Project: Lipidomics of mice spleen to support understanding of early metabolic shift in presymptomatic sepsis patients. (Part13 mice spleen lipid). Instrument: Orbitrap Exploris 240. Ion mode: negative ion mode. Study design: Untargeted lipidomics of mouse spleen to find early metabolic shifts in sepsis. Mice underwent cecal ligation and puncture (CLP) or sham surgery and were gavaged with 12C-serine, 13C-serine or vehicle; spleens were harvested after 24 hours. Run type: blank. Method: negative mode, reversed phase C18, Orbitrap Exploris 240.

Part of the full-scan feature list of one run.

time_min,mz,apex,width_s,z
0.38,249.978,2.7e5,3,-
0.38,352.854,1.5e5,4,-
0.38,239.949,1.5e5,3,-
0.38,210.884,8.7e4,3,-
0.38,307.856,7.6e4,5,-
0.38,241.946,6.4e4,4,-
0.38,205.988,6.4e4,3,-
0.54,219.845,1.0e6,3,-
0.54,257.819,4.7e5,2,-
0.54,255.822,4.2e5,2,-
0.54,201.802,2.6e5,2,-
0.54,259.816,1.6e5,2,-
0.54,231.932,1.5e5,3,-
0.54,223.839,1.3e5,3,-
0.54,390.870,1.2e5,3,1
0.54,297.869,1.0e5,2,-
0.54,492.109,9.8e4,3,-
0.54,339.916,8.5e4,2,-
0.54,341.912,7.8e4,2,-
0.54,217.850,7.2e4,3,-
0.54,494.106,6.7e4,5,-
0.54,222.842,5.9e4,2,-
0.55,362.875,1.4e5,3,-
0.55,269.932,9.0e4,2,-
0.57,222.856,1.8e5,3,-
0.57,224.856,1.8e5,3,-
0.57,232.925,6.4e4,3,-
0.58,298.943,2.0e6,3,1
0.58,248.960,1.3e6,3,1
0.58,452.923,8.6e5,3,1
0.58,520.910,8.4e5,3,1
0.58,384.935,6.9e5,3,1
0.58,656.885,4.8e5,3,-
0.58,724.872,3.7e5,2,-
0.58,718.855,3.5e5,3,-
0.58,792.860,2.2e5,2,-
0.58,578.869,2.0e5,3,-
0.58,860.847,1.7e5,2,-
0.58,306.919,1.6e5,3,-
0.58,442.894,1.4e5,3,-
0.58,510.882,1.4e5,3,-
0.58,238.932,1.4e5,3,-
0.58,854.830,1.3e5,3,-
0.58,714.843,1.2e5,3,-
0.58,374.906,1.1e5,3,-
0.58,922.816,1.0e5,3,-
0.58,928.835,9.4e4,2,-
0.58,367.906,8.8e4,5,-
0.58,604.871,8.0e4,3,-
0.58,580.866,8.0e4,2,-
0.58,640.839,7.4e4,4,-
0.58,605.888,6.6e4,3,-
0.59,316.948,1.1e6,3,1
0.59,588.898,7.9e5,3,1
0.59,378.918,5.8e5,5,1
0.59,582.881,5.2e5,3,1
0.59,514.893,5.2e5,3,1
0.59,650.868,3.9e5,3,1
0.59,446.906,3.9e5,5,-
0.59,786.842,1.7e5,3,-
0.59,362.941,1.3e5,4,1
0.59,284.968,1.2e5,3,-
0.59,294.954,1.1e5,5,-
0.59,394.891,8.2e4,7,-
0.59,402.885,7.9e4,5,-
0.59,780.826,7.8e4,4,-
0.59,666.841,7.2e4,3,-
0.59,848.814,7.0e4,3,-
0.59,498.916,6.8e4,3,-
0.60,310.931,3.4e5,7,1
0.60,644.851,1.4e5,5,1
0.60,712.839,1.1e5,5,-
0.60,279.011,7.4e4,3,-
0.60,598.854,6.2e4,5,-
0.60,231.946,6.1e4,3,-
0.60,254.917,6.0e4,5,-
0.61,282.989,1.8e5,3,-
0.61,226.966,1.2e5,7,1
0.61,225.008,1.0e5,3,-
0.61,397.889,9.4e4,5,1
0.61,368.889,7.8e4,8,-
0.62,242.943,4.6e5,13,-
0.62,508.876,1.8e5,7,1
0.62,576.864,1.6e5,7,-
0.62,358.987,7.0e4,3,-
0.62,706.821,6.5e4,13,-
0.64,311.002,1.6e5,3,1
0.64,387.000,7.7e4,3,-
0.65,223.028,1.2e5,4,-
0.65,299.935,1.1e5,3,-
0.65,242.176,7.1e4,3,-
0.65,375.932,7.0e4,4,-
0.65,329.927,6.9e4,3,-
0.65,309.963,6.0e4,3,-
0.66,281.010,3.6e5,3,-
0.66,357.007,2.8e5,4,1
0.66,215.129,7.2e4,4,-
0.70,229.144,7.9e4,3,-
0.71,385.021,3.5e5,4,1
0.71,461.019,7.7e4,4,-
0.71,413.975,7.2e4,4,-
0.72,403.945,1.7e5,4,1
0.72,431.027,1.7e5,4,-
0.72,297.047,1.2e5,3,-
0.74,243.160,7.0e4,3,-
0.75,355.028,2.6e6,3,1
0.75,373.953,1.0e6,3,1
0.75,383.982,5.5e5,3,1
0.75,363.924,3.5e5,3,1
0.75,288.936,2.5e5,768,1
0.75,234.761,1.1e5,99,-
0.75,230.766,9.8e4,15,-
0.75,399.036,8.2e4,3,-
0.75,371.957,7.0e4,3,-
0.75,423.936,6.2e4,3,-
0.76,232.764,1.5e5,142,-
0.76,310.870,8.5e4,111,-
0.76,323.885,8.2e4,34,-
0.79,293.176,2.4e6,3,1
0.79,236.105,6.4e5,3,1
0.79,221.155,3.8e5,3,1
0.79,409.145,2.9e5,3,1
0.79,361.163,1.2e5,3,-
0.79,423.134,1.1e5,3,-
0.79,265.148,9.4e4,5,-
0.79,491.121,6.0e4,2,-
0.80,418.041,2.4e5,3,1
0.80,505.046,1.1e5,3,1
0.80,428.069,7.5e4,4,-
0.81,477.964,1.6e5,5,1
0.81,371.066,7.9e4,5,1
0.82,459.040,3.1e5,5,1
0.82,401.034,2.3e5,3,-
0.82,487.993,1.0e5,5,1
0.85,461.000,9.2e4,4,-
0.88,429.047,2.0e6,4,1
0.88,447.972,9.3e5,4,1
0.88,458.001,4.7e5,4,1
0.88,437.943,3.8e5,4,1
0.88,441.937,8.4e4,3,-
0.88,497.954,6.7e4,3,-
0.88,445.976,6.1e4,3,-
0.98,533.059,1.7e5,7,1
0.98,562.012,7.5e4,4,1
1.00,233.155,2.7e5,6,1
1.00,551.984,1.1e5,8,1
1.01,429.047,4.2e5,4,1
1.01,378.858,6.1e4,51,-
1.02,437.943,1.1e5,4,1
1.02,313.078,6.8e4,4,-
1.05,322.887,7.5e4,149,-
1.06,700.804,7.3e4,29,-
1.07,503.066,2.0e6,3,1
1.07,521.991,9.4e5,3,1
1.07,304.914,8.9e5,752,1
1.07,511.962,5.3e5,3,1
1.07,532.019,3.6e5,4,1
1.07,502.859,1.7e5,145,-
1.07,515.956,1.3e5,3,-
1.07,228.960,1.3e5,147,-
1.07,489.014,1.1e5,5,1
1.07,534.968,6.0e4,3,-
1.07,544.997,6.0e4,3,-
1.07,519.996,5.9e4,3,-
1.08,632.817,9.0e4,63,-
1.19,250.145,6.2e4,5,-
1.20,564.830,5.9e4,81,-
1.21,418.894,7.8e4,72,-
1.22,607.077,1.2e5,5,1
1.23,626.002,6.5e4,5,1
1.33,434.872,2.0e5,146,-
1.35,254.957,1.0e5,156,-
1.39,563.033,1.2e5,5,1
1.39,581.958,6.1e4,5,-
1.41,573.390,1.6e6,5,1
1.41,641.377,9.5e4,5,-
1.41,203.082,6.8e4,7,-
1.41,586.820,6.3e4,146,-
1.42,577.085,1.8e6,5,1
1.42,256.955,7.4e5,175,-
1.42,596.009,6.8e5,4,1
1.42,585.981,5.5e5,4,1
1.42,606.038,2.9e5,4,1
1.42,204.974,1.7e5,166,-
1.42,589.975,1.6e5,4,1
1.42,494.245,9.8e4,207,-
1.42,572.384,9.3e4,5,-
1.42,703.348,8.2e4,5,1
1.42,645.992,7.1e4,3,1
1.42,608.987,7.1e4,3,-
1.42,645.072,6.6e4,3,-
1.42,203.074,6.3e4,9,-
1.43,621.092,6.2e4,3,-
1.47,485.338,3.8e5,4,1
1.55,341.049,3.0e5,506,-
1.56,681.296,1.3e5,4,1
1.57,210.950,8.8e5,176,-
1.57,274.960,6.0e4,6,-
1.59,206.973,2.7e6,219,1
1.59,271.921,6.2e4,11,-
